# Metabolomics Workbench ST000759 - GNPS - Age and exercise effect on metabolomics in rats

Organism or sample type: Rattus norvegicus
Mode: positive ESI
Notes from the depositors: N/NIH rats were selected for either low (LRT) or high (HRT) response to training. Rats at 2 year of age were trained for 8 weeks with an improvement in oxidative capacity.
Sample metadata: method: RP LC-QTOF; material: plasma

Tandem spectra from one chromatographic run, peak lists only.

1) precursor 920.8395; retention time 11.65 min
strong, above 15% of base peak: m/z 369.3517	623.5751	647.5778	647.6310	920.8477
weak, below 15%: m/z 257.2293	367.3314	459.4190	473.4276	517.4623	575.5057	577.5073	579.5281	619.6011	621.6283	675.6747	777.7476	835.6652	838.7010	903.8040	903.8372	903.8994

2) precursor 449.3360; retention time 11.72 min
strong, above 15% of base peak: m/z 59.0637	449.3423
weak, below 15%: m/z 88.1137	89.1165	102.1287	284.9106	284.9727	309.9872	326.9700	337.1615	350.3441	366.1811	367.1045	367.1487	369.2991	387.0906	388.9426	389.0576	389.0768	389.1339	393.0970	405.2675

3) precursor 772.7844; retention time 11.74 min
strong, above 15% of base peak: m/z 475.5246	755.7610	772.7900
weak, below 15%: m/z 97.1020	111.1173	184.0732	279.2318	298.2766	389.4150	405.3681	492.5468	503.4802	517.4911	531.5118	545.5308	571.6166	643.6425	754.7844

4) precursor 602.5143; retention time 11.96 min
strong, above 15% of base peak: m/z 88.1129	602.5130
weak, below 15%: m/z 88.0778	89.0609	133.0876	179.1163	212.1223	221.1415	384.3253	413.2697	415.2557	416.2578	417.2607	480.7882	525.2139	537.2480	542.2075	555.2708	567.5155	585.3251	585.4441	600.6144

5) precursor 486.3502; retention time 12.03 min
strong, above 15% of base peak: m/z 88.1135	486.3554
weak, below 15%: m/z 59.0627	102.1290	399.2575	401.1642	413.2684	425.9831	469.4172

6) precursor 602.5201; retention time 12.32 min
strong, above 15% of base peak: m/z 88.1136
weak, below 15%: m/z 133.0836	177.1133	212.1176	385.3266	415.2489	416.2580	417.2539	417.2703	441.3875	525.2236	537.2588	585.4134	585.4521

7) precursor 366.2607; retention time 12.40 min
strong, above 15% of base peak: m/z 88.1133	279.0932	366.2649
weak, below 15%: m/z 201.0466	204.0548	331.2666

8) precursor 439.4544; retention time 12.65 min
strong, above 15% of base peak: m/z 88.1133	352.3577
weak, below 15%: m/z 102.1288	269.1575	319.1913	338.2050	352.1953	352.2195	357.1469	357.2031	379.2229	404.3247	421.2498

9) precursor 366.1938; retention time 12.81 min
strong, above 15% of base peak: m/z 88.1134	279.0940	366.1984
weak, below 15%: m/z 201.0466	203.0520	204.0575	306.0283

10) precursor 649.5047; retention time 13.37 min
strong, above 15% of base peak: m/z 88.1133	562.4007

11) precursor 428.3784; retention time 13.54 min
strong, above 15% of base peak: m/z 88.1134	102.1288	428.3742
weak, below 15%: m/z 60.0840	100.1141	116.1449	185.1205	327.0750	341.2204	343.1325

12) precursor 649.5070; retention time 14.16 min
strong, above 15% of base peak: m/z 88.1134	562.4011

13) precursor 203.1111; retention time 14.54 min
strong, above 15% of base peak: m/z 82.9994	101.0089	101.9519	102.0926	102.1285	143.0560	203.1121
weak, below 15%: m/z 60.0471	60.0845	62.9885	125.0322	142.9782	143.0217	161.0682	161.0959	167.9702	185.1007	186.1155

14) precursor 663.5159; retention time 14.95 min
strong, above 15% of base peak: m/z 102.1285	439.2034	495.2646	551.3288	562.3992	576.4166	607.3895	663.5214
weak, below 15%: m/z 88.1135	383.1429	413.2623	603.2568

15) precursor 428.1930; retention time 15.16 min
strong, above 15% of base peak: m/z 88.1136	102.1285	428.1966
weak, below 15%: m/z 60.0832	100.1137	185.1215	238.9728	263.9832	307.8921	323.9514	324.0210	327.0782	338.8527	343.1276	367.8834	367.9485	383.9081

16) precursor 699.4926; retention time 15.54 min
strong, above 15% of base peak: m/z 579.5325	601.5146	699.4917
weak, below 15%: m/z 309.1292	309.1740	447.2481

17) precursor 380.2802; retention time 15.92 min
strong, above 15% of base peak: m/z 88.1138	102.1290	195.1217	259.9396	279.0937
weak, below 15%: m/z 60.0832	89.0635	133.0868	201.0472	232.9693	251.0396	251.0513	285.9426	320.0024	320.0196	320.0854	320.1935	336.0311	345.1928	362.2058	363.1641	363.3107

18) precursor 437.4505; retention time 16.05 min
strong, above 15% of base peak: m/z 88.1134	149.0237	256.9643	350.3371	377.1968	392.2863	437.4447
weak, below 15%: m/z 89.1157	102.1284	150.0261	167.0338	168.0355	336.1933	350.2170	377.1287	377.2404	403.3148	420.3241

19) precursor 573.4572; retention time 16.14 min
strong, above 15% of base peak: m/z 59.0630	573.4657
weak, below 15%: m/z 88.1147	261.1104	413.2648	415.2748	453.1837	453.2307	513.1838	513.2283	513.2534	538.4926	556.4307

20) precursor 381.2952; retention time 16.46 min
strong, above 15% of base peak: m/z 381.2970
weak, below 15%: m/z 59.0617	88.1133	102.1280	103.1312	127.0879	133.0951	196.1287	216.9504	238.9276	260.9567	261.0226	279.0932	280.0969	280.1692	320.9393	321.0021	321.0239	321.0558	321.1089	321.2076	364.3164

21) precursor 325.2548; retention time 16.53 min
strong, above 15% of base peak: m/z 88.1132	238.1562	264.9886
weak, below 15%: m/z 84.0824	102.1289	127.0873	161.0233	180.1782	181.0616	196.1465	204.9846	208.1681	220.9726	222.9747	223.1088	242.1885	264.9589	265.0476	265.0670	283.1784	308.1898	308.2562

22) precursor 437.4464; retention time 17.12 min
strong, above 15% of base peak: m/z 88.1134	149.0225	256.9661	350.3399	377.1952	392.2857	437.4465
weak, below 15%: m/z 89.1150	102.1285	150.0274	167.0345	317.0278	350.1905	350.2169	354.1611	377.1389	377.2445	385.3154	402.3362	420.3138

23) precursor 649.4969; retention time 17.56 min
strong, above 15% of base peak: m/z 562.4008
weak, below 15%: m/z 88.1136

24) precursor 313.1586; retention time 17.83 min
strong, above 15% of base peak: m/z 91.0554	149.0233	205.0859
weak, below 15%: m/z 65.0415	88.1133	239.0665	269.0317	296.1931

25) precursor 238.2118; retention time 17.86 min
strong, above 15% of base peak: m/z 88.1137	238.2122
weak, below 15%: m/z 84.0835	89.1167	136.9240	154.0622	154.0987	179.0821	196.1092	196.1459	221.1483

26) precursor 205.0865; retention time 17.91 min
strong, above 15% of base peak: m/z 84.9972	103.0073	118.0864	145.0536	170.9663
weak, below 15%: m/z 58.0702	84.0022	88.1144	98.9802	102.0094	118.9406	127.9526	128.9619	145.0056	145.0199	149.0295	152.1098	162.1219	163.0643	164.9227	188.0771	188.0944

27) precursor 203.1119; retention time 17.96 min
strong, above 15% of base peak: m/z 82.9992	101.0092	143.0553	203.1117
weak, below 15%: m/z 98.9799	102.0902	102.1287	111.0034	119.0217	125.0428	143.0171	161.0668	161.0933

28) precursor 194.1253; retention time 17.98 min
strong, above 15% of base peak: m/z 107.0504	135.0448
weak, below 15%: m/z 58.0688	77.0399	159.0751	176.1080

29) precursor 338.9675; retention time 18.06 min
strong, above 15% of base peak: m/z 98.9761	158.9964	159.0335	219.0186	219.0545	256.9652	338.9682
weak, below 15%: m/z 154.9363	174.9387	180.9744	216.9886	218.9244	218.9409	219.0899	234.9958	256.9962	260.9559	278.9260	278.9663	279.0740	279.1086	279.1480

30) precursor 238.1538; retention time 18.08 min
strong, above 15% of base peak: m/z 84.0839	88.1138	98.9769	196.1468	220.0952	221.1464	238.1533
weak, below 15%: m/z 87.0452	95.0229	99.9817	112.0509	113.0328	136.9231	137.0324	154.0960	155.0790	159.0361	160.0384	178.0555	196.1107	221.1381	221.1622

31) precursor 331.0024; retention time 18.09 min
strong, above 15% of base peak: m/z 91.0551	92.0581	98.9849	100.9855	149.0215	150.0261	174.9907	176.9876	206.0868	252.9955	254.9947	314.1495	331.0011
weak, below 15%: m/z 80.9751	88.1135	149.0299	205.0800	271.0546	271.0813	287.0592	312.8676	314.1191

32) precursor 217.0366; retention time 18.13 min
strong, above 15% of base peak: m/z 98.9765	157.0170
weak, below 15%: m/z 54.9875	55.0579	99.0123	114.9192	118.0866	139.0016	155.0688	156.9277	156.9751	158.0152	158.9425	158.9916	159.0354	172.9531	174.9393	175.9858	200.0883	217.0405

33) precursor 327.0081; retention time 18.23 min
strong, above 15% of base peak: m/z 98.9846	152.0633	174.9905	215.0259	251.0011	327.0081
weak, below 15%: m/z 77.0397	80.9746	88.1133	100.1163	146.9173	153.0721	168.0596	175.0146	187.0239	206.9390	228.0966	233.0375	240.1701	251.0472	267.0055	310.1684

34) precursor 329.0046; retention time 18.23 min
strong, above 15% of base peak: m/z 98.9856	174.9931	176.9872	250.9970	252.9970	329.0070
weak, below 15%: m/z 80.9762	88.1159	100.1124	165.0333	214.9559	247.0032	268.9556	269.0176	269.1165	284.9532	292.8795

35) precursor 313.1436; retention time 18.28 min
strong, above 15% of base peak: m/z 91.0556	149.0232	205.0852	313.1444
weak, below 15%: m/z 65.0407	88.1144	192.9160	239.0717	253.0186

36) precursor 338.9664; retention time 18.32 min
strong, above 15% of base peak: m/z 98.9770	158.9963	159.0339	219.0179	219.0549	256.9637	338.9678
weak, below 15%: m/z 174.9379	180.9783	214.9541	216.9889	218.9513	219.0936	234.9947	236.9344	260.9603	278.9911	279.0353	279.0726	279.1071	279.1433	280.9724

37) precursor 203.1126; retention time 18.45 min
strong, above 15% of base peak: m/z 82.9992	101.0093	143.0190	143.0553	203.1125
weak, below 15%: m/z 101.9530	101.9763	102.0900	111.0044	119.0203	142.9451	143.0814	161.0482	161.0661	161.9698	173.1059	186.0771	186.1133

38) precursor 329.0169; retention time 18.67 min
strong, above 15% of base peak: m/z 98.9849	174.9919	176.9896	250.9994	252.9968
weak, below 15%: m/z 80.9742	269.0288

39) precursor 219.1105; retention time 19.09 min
strong, above 15% of base peak: m/z 98.9763	159.0327
weak, below 15%: m/z 54.9887	71.9534	158.9966
